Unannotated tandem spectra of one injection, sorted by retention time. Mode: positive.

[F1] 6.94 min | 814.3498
mass	RA
124.999	3
184.073	100
185.076	36
186.077	25
187.080	4
812.000	3
812.607	78

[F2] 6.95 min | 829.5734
mass	RA
184.073	10
185.076	4
186.076	3
813.606	12
814.612	100

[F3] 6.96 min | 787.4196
mass	RA
86.097	3
124.999	7
184.073	100
184.864	3
184.960	6
185.075	28
525.372	4
785.082	19

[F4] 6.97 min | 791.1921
mass	RA
184.073	32
185.076	14
186.077	11
789.610	100

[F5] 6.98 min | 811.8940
mass	RA
125.000	8
184.073	100
184.960	6
185.075	33
525.372	3
809.005	17

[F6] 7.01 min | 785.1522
mass	RA
184.073	47
185.076	3
774.599	100

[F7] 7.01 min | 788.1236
mass	RA
125.000	5
184.073	100
185.076	28
186.077	6

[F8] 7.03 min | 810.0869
mass	RA
125.000	6
184.073	100
184.960	6
185.066	3
524.371	5
808.005	18

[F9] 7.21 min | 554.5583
mass	RA
253.273	3
264.269	22
265.272	37
266.276	18
283.283	5
518.520	8
536.532	100

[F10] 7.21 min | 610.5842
mass	RA
59.063	14
264.274	3
265.272	4
311.258	15
337.274	10
369.352	8
383.319	4
384.321	7
385.319	4
412.354	5
536.533	28
573.491	23
574.517	100
591.497	8
608.523	6
610.584	36

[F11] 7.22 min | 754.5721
mass	RA
184.073	46
613.555	16
746.607	100
754.572	19

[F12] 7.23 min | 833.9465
mass	RA
184.073	75
651.534	5
759.565	9
759.636	100
775.521	7
812.618	9
813.619	9

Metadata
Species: Mus musculus
Study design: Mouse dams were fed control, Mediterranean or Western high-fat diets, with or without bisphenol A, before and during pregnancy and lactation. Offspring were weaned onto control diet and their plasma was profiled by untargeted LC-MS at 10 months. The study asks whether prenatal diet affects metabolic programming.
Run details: treatment: maternal Western diet plus BPA; material: plasma; time: 10 months
Title: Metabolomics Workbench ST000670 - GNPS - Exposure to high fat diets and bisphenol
